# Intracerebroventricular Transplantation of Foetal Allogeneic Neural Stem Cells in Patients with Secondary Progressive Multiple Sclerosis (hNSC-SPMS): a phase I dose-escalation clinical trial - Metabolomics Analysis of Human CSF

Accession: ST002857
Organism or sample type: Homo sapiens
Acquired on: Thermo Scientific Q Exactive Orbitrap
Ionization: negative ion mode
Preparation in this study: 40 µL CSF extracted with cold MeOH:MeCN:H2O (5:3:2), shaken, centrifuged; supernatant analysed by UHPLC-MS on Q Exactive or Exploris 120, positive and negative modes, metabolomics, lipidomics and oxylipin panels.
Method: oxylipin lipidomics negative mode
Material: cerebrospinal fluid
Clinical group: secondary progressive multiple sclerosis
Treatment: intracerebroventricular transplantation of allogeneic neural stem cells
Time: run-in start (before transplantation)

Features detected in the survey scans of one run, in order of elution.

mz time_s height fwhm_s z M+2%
199.0972 136 6.1e4 42 - -
296.9588 136 5.5e4 3 - -
216.8535 136 5.2e4 78 - -
365.9038 136 4.5e4 3 - -
331.0090 136 3.9e4 2 - -
511.1168 136 3.8e4 143 - -
125.0960 136 3.6e4 18 - -
342.9642 136 3.2e4 3 - -
507.9598 136 3.0e4 2 - -
267.0725 136 2.6e4 96 - -
283.0865 136 2.6e4 3 - -
324.9919 136 2.6e4 2 - -
364.9465 136 2.5e4 1 - -
501.0872 136 2.1e4 72 - -
389.9386 136 2.1e4 2 - -
647.1292 136 2.1e4 80 - -
223.3757 136 1.4e5 2 - -
222.6839 136 5.9e4 1 - -
161.0124 136 3.2e4 86 - -
595.1216 136 3.0e4 104 - -
179.9356 136 2.9e4 64 - -
313.1662 136 2.8e4 27 - -
104.9526 136 2.1e4 16 - -
209.0789 136 5.1e4 13 - -
239.9030 136 3.7e4 70 - -
339.9196 136 3.2e4 71 - -
645.1310 136 2.8e4 90 - -
375.1666 136 2.7e4 4 - -
188.1003 136 2.6e4 18 - -
333.9633 136 2.5e4 61 - -
250.9813 136 2.0e4 3 - -
150.0009 137 4.6e4 3 - -
263.0088 137 2.7e4 45 - -
281.9051 137 2.3e4 31 - -
183.1020 137 3.8e4 39 - -
552.1490 137 2.2e4 85 - -
258.1712 137 2.1e4 2 - -
171.1019 138 3.0e5 15 1 -
213.0222 138 1.0e5 3 - -
239.0900 138 4.1e4 9 - -
209.0942 138 3.1e4 6 - -
290.9406 138 2.0e4 62 - -
178.9932 138 2.3e4 56 - -
153.0548 138 2.2e4 26 - -
174.0013 138 2.1e4 18 - -
259.0828 139 5.3e4 6 - -
283.1555 139 2.8e4 15 - -
199.0219 139 2.4e4 30 - -
141.0911 139 2.2e4 49 - -
335.9167 139 2.0e4 12 - -
576.1161 139 4.1e4 2 - -
305.0886 139 3.1e4 5 - -
243.0880 139 3.0e4 5 - -
297.0752 139 2.7e5 3 - -
299.0721 139 1.1e5 3 - -
406.0210 139 8.9e4 3 - -
364.0216 139 8.3e4 3 - -
118.9256 139 6.9e4 7 - -
351.1304 139 5.8e4 3 - -
323.0543 139 4.8e4 3 - -
341.0648 139 4.6e4 3 - -
405.1921 139 4.6e4 2 - -
361.0237 139 4.6e4 3 - -
329.0735 139 4.1e4 3 - -
487.1828 139 3.7e4 2 - -
329.1761 139 3.6e4 2 - -
395.9920 139 3.5e4 3 - -
260.6558 139 3.0e4 3 - -
315.0841 139 2.6e4 2 - -
303.0031 139 2.4e4 3 - -
192.0661 139 2.3e4 2 - -
279.1093 139 2.3e4 2 - -
236.9121 139 2.3e4 62 - -
218.9821 140 2.3e5 112 - -
301.0060 140 1.7e5 4 - -
150.9877 140 7.3e4 4 - -
506.0370 140 6.3e4 4 - -
261.5384 140 5.0e4 2 - -
303.1454 140 4.3e4 5 - -
363.0241 140 3.6e4 3 - -
385.9635 140 3.4e4 3 - -
302.0054 140 3.0e4 4 - -
282.9950 140 2.9e4 4 - -
432.0092 140 2.3e4 3 - -
300.0256 140 8.7e4 3 - -
301.0234 140 6.8e4 3 - -
353.0139 140 3.3e4 3 - -
145.0860 140 6.5e4 95 - -
158.0813 140 2.1e4 66 - -
152.9776 141 5.0e4 71 - -
233.9466 141 2.1e4 55 - -
104.9267 141 2.1e4 64 - -
431.1235 141 2.3e4 82 - -
183.0041 142 1.4e5 6 - -
407.2078 142 1.3e5 2 1 -
235.9444 142 7.7e4 70 - -
257.1396 142 6.3e4 20 - -
185.0817 142 6.1e4 68 - -
195.9802 143 2.3e4 2 - -
245.1396 143 3.6e4 15 - -
411.1582 144 2.0e5 4 1 29
428.0930 144 3.1e4 4 - -
465.2133 144 2.2e4 3 - -
447.0644 145 4.1e4 27 - -
447.0827 145 2.8e4 89 - -
232.9884 145 2.5e4 71 - -
227.0042 145 1.3e5 3 - -
343.9620 145 1.0e5 2 - -
118.9256 145 6.3e4 3 - -
240.0641 145 5.8e4 88 - -
279.0128 145 5.2e4 2 - -
344.9608 145 2.7e4 2 - -
756.0745 145 2.7e4 3 - -
329.9274 145 2.5e4 3 - -
127.0753 145 2.5e4 38 - -
333.9332 145 2.3e4 2 - -
330.9355 145 2.2e4 2 - -
145.9662 145 2.1e4 33 - -
339.9561 145 2.0e4 2 - -
535.9970 145 2.6e5 2 1 28
226.0065 145 1.9e5 3 - -
223.3754 145 1.6e5 2 - -
242.0378 145 1.5e5 3 - -
291.0161 145 1.4e5 2 - -
243.0357 145 1.3e5 2 - -
277.0158 145 1.2e5 2 - -
365.9039 145 1.1e5 3 1 75
385.9618 145 9.8e4 2 1 -
357.0078 145 9.5e4 3 - -
375.9328 145 9.2e4 3 - -
331.0091 145 8.9e4 3 - -
287.0447 145 8.3e4 3 - -
485.9778 145 7.7e4 2 - -
340.9641 145 5.2e4 3 - -
309.0142 145 4.9e4 3 - -
145.9298 145 4.2e4 39 - -
383.9823 145 3.7e4 3 - -
283.0863 145 3.7e4 3 - -
342.9644 145 3.6e4 3 - -
377.9298 145 3.5e4 3 - -
331.0710 145 3.4e4 2 - -
584.1389 145 3.0e4 99 - -
459.9993 145 2.6e4 1 - -
270.1715 145 2.6e4 2 - -
269.0343 145 2.3e4 2 - -
373.1870 145 2.3e4 5 - -
182.1180 145 2.1e4 78 - -
369.8981 145 2.1e4 3 - -
301.0235 146 9.8e4 3 - -
227.1286 146 5.4e4 39 - -
286.9699 146 3.3e4 72 - -
367.0141 146 3.2e4 2 - -
353.0137 146 3.0e4 2 - -
316.9482 146 2.1e4 71 - -
315.1813 146 2.0e4 10 - -
300.0256 146 1.3e5 3 - -
222.6788 146 9.9e4 2 - -
225.9153 146 2.5e4 52 - -
269.1510 146 2.5e4 79 - -
210.9499 146 2.2e4 66 - -
270.0788 147 1.5e5 2 1 -
185.1176 148 1.3e5 116 - -
289.1660 148 4.9e4 3 - -
327.9743 148 3.9e4 4 - -
201.1128 148 1.4e5 10 1 -
321.0475 148 2.2e4 3 - -
223.0944 148 2.0e4 7 - -
381.2034 148 1.2e5 4 1 -
302.0053 148 3.2e4 2 - -
303.0030 148 2.2e4 4 - -
216.9663 148 2.2e4 88 - -
301.0060 149 1.7e5 3 - -
152.0344 149 7.3e4 3 - -
285.0898 149 2.9e4 2 - -
282.9950 149 2.6e4 9 - -
583.2569 149 3.1e4 2 - -
159.1018 150 6.8e4 37 - -
296.1482 150 6.5e4 3 - -
375.0249 150 2.6e4 8 - -
250.1425 150 2.3e4 2 - -
235.9260 150 7.4e4 71 - -
198.0590 150 2.4e4 2 - -
187.1333 151 6.2e4 25 - -
118.9256 151 5.9e4 2 - -
300.0257 152 1.1e5 3 - -
301.0235 152 7.8e4 4 - -
229.0539 152 4.6e4 3 - -
353.0139 152 2.6e4 3 - -
367.0140 152 2.4e4 2 - -
253.9551 153 4.5e4 65 - -
239.1288 154 2.2e4 24 - -
118.9257 155 6.3e4 7 - -
237.0439 155 3.8e4 4 - -
417.2134 155 4.4e4 6 - -
164.9303 156 2.4e4 51 - -
287.1505 156 2.3e4 12 - -
223.3756 156 2.3e4 4 - -
487.2551 157 5.4e4 5 - -
152.0344 157 7.8e4 3 - -
170.8325 157 2.3e4 63 - -
367.1589 158 5.0e4 3 - -
271.1555 159 5.4e4 8 - -
257.9137 159 2.1e4 47 - -
287.0447 159 3.0e5 2 - -
242.0378 159 2.1e5 3 1 -
211.0460 159 1.9e5 3 - -
243.0358 159 1.7e5 3 - -
168.9986 159 1.1e5 2 - -
151.9875 159 5.5e4 3 - -
288.0436 159 4.4e4 2 - -
385.9619 159 4.1e4 2 - -
277.0158 159 3.9e4 2 - -
152.9672 159 3.6e4 2 - -
371.1900 159 3.6e4 2 - -
152.9846 159 3.4e4 2 - -
289.0414 159 2.9e4 2 - -
343.9620 159 2.7e4 2 - -
213.0253 159 2.3e4 3 - -
485.9782 159 2.2e4 2 - -
212.0453 159 2.2e4 2 - -
365.9038 159 2.1e4 2 - -
224.0320 159 7.4e4 7 - -
411.2392 159 2.2e4 5 - -
375.9331 159 2.0e4 2 - -
304.9145 160 3.2e4 80 - -
223.3757 160 2.5e4 10 - -
118.9257 161 6.1e4 7 - -
103.9189 161 4.6e4 71 - -
250.9817 161 2.0e4 55 - -
243.0696 162 1.4e5 3 1 -
241.1445 162 5.1e4 11 - -
127.0389 162 2.7e4 13 - -
230.9557 163 2.1e4 65 - -
215.1286 164 1.3e5 9 1 -
303.1816 165 6.0e4 2 - -
431.2289 166 1.1e5 7 1 -
176.9615 166 2.2e4 32 - -
249.9782 166 2.2e5 70 - -
245.0832 166 3.9e4 2 - -
239.9493 166 2.2e4 61 - -
148.9487 166 2.1e4 65 - -
221.9830 166 2.4e4 66 - -
208.0613 166 2.1e4 10 - -
181.8968 167 2.3e4 64 - -
322.0837 168 2.5e4 2 - -
303.9890 168 1.3e5 72 - -
118.9255 168 5.8e4 2 - -
264.1583 168 1.9e5 3 1 -
300.1350 168 1.3e5 2 - -
225.1494 168 8.3e4 3 - -
514.2846 168 6.4e4 2 1 -
354.1902 168 5.4e4 3 - -
326.1289 168 4.6e4 2 - -
378.1512 168 4.4e4 2 - -
302.1321 168 3.7e4 3 - -
345.0990 168 3.0e4 3 - -
344.1013 168 2.5e4 2 - -
158.8923 169 4.2e4 148 - -
335.9167 169 2.0e4 46 - -
226.9867 169 8.5e4 3 - -
201.1491 169 3.7e4 16 - -
166.0500 170 4.4e4 6 - -
130.9825 170 4.1e4 146 - -
300.0257 171 1.7e5 2 - -
225.0074 171 1.2e5 3 - -
353.0140 171 5.2e4 2 - -
345.0322 171 5.0e4 3 - -
367.0141 171 4.8e4 2 - -
164.8947 171 4.2e4 146 - -
301.0234 171 1.1e5 2 - -
118.9256 171 5.9e4 5 - -
355.0107 171 2.7e4 2 - -
251.0962 173 3.3e4 7 - -
200.8584 174 2.0e4 76 - -
118.9256 175 5.8e4 2 - -
179.0707 176 4.9e4 5 - -
289.0695 177 4.3e4 4 - -
206.9723 177 3.5e4 71 - -
269.1397 179 2.9e4 5 - -
572.1124 179 2.8e4 91 - -
273.1710 179 6.6e4 13 1 -
118.9256 179 5.4e4 4 - -
173.1175 179 1.1e5 20 1 -
180.9232 179 2.5e4 86 - -
127.0387 180 2.7e4 11 - -
304.0398 180 3.7e4 5 - -
409.2350 180 3.3e4 5 - -
304.9647 181 2.3e4 2 - -
377.0039 181 2.2e4 3 - -
205.9879 181 2.2e4 62 - -
221.0817 181 1.9e5 5 1 -
302.0051 182 8.1e4 3 - -
303.0027 182 6.4e4 3 - -
282.9951 182 6.2e4 3 - -
347.0114 182 5.9e4 3 - -
613.3598 182 2.0e4 2 - -
299.1865 182 3.3e4 9 - -
336.9828 182 2.3e4 2 - -
223.3759 183 2.6e4 4 - -
255.1603 183 2.4e4 34 - -
251.1265 183 2.1e4 6 - -
239.4456 183 2.0e4 4 - -
281.1371 183 4.4e4 8 - -
118.9256 184 5.4e4 6 - -
217.1123 184 3.4e4 61 - -
211.1335 184 3.1e4 29 - -
317.1971 184 8.3e4 2 - -
375.0247 185 2.1e5 3 1 17
357.0142 185 1.1e5 4 1 16
229.1443 185 1.4e5 8 - -
315.0581 186 2.2e5 3 - -
351.0347 186 9.7e4 2 - -
403.9462 186 8.8e4 3 1 46
291.0161 186 8.1e4 2 - -
295.1553 186 5.7e4 3 - -
413.9749 186 5.6e4 2 - -
353.0314 186 5.0e4 2 - -
300.0431 186 4.3e4 3 - -
439.1530 186 4.1e4 11 - -
316.0571 186 4.0e4 3 - -
385.0215 186 3.8e4 2 - -
317.0545 186 3.1e4 2 - -
359.0222 186 2.6e4 2 - -
365.0348 186 2.4e4 2 - -
195.1021 187 9.2e4 3 - -
261.0747 187 4.6e4 3 - -
249.1132 188 5.6e4 6 - -
256.1919 189 1.4e5 2 1 -
464.3018 189 9.6e4 2 1 -
209.0667 189 4.4e4 75 - -
221.1181 190 1.2e5 7 - -
289.1060 190 3.9e4 7 - -
210.1496 190 2.0e4 4 - -
195.1386 192 2.9e4 3 - -
215.1649 192 7.2e4 7 - -
315.1814 193 8.4e4 4 1 -
321.1322 193 2.7e4 4 - -
209.1543 193 1.9e5 3 1 -
253.1446 193 9.3e4 4 1 -
324.2181 193 5.4e4 3 - -
159.9782 195 3.5e4 79 - -
271.1916 195 3.0e4 10 - -
427.0326 196 3.2e4 3 - -
178.9483 196 2.3e4 85 - -
327.1817 196 2.1e4 18 - -
193.0864 196 1.1e5 3 - -
300.0257 196 7.3e4 6 - -
127.0389 196 3.0e4 13 - -
256.2363 196 2.8e4 59 - -
419.0512 196 2.2e4 78 - -
316.0572 197 2.2e5 2 - -
403.9460 197 1.7e5 3 1 43
255.0546 197 5.9e4 2 - -
359.0217 197 5.5e4 2 - -
399.0100 197 4.9e4 2 - -
301.0235 197 4.7e4 7 - -
285.2072 197 3.8e4 9 - -
270.2157 197 2.8e4 90 - -
283.0860 197 2.5e4 3 - -
359.0029 197 2.1e4 2 - -
300.0429 197 2.9e5 2 1 -
385.0239 197 2.7e5 2 1 9
287.0446 197 1.6e5 2 - -
357.0147 197 1.5e5 2 1 -
301.0409 197 1.3e5 2 - -
686.0127 197 1.2e5 2 1 31
413.9749 197 1.2e5 2 1 -
301.0057 197 1.1e5 2 - -
418.9623 197 1.1e5 2 - -
419.9605 197 1.1e5 2 - -
434.9912 197 1.0e5 2 1 22
527.0207 197 1.0e5 2 1 -
371.9754 197 9.3e4 2 - -
454.9815 197 8.4e4 2 - -
370.9773 197 8.0e4 2 - -
321.0302 197 8.0e4 2 - -
461.9599 197 7.3e4 2 - -
292.0155 197 6.7e4 2 - -
397.0035 197 6.3e4 2 - -
228.9834 197 6.1e4 2 - -
293.0129 197 5.9e4 2 - -
561.9755 197 5.9e4 2 - -
684.0361 197 5.7e4 2 1 -
364.9314 197 5.2e4 1 - -
436.9704 197 5.2e4 1 - -
282.9948 197 5.0e4 2 - -
405.0895 197 4.9e4 2 - -
453.0125 197 4.9e4 2 - -
246.9942 197 4.8e4 2 - -
559.9965 197 4.7e4 2 - -
431.0313 197 4.6e4 3 - -
507.0313 197 3.9e4 1 - -
377.0043 197 3.8e4 1 - -
416.9619 197 3.8e4 2 - -
156.9801 197 3.7e4 68 - -
446.9948 197 3.7e4 2 - -
257.1759 197 3.5e4 98 - -
215.0044 197 3.4e4 2 - -
393.0533 197 3.4e4 2 - -
415.0145 197 3.3e4 1 - -
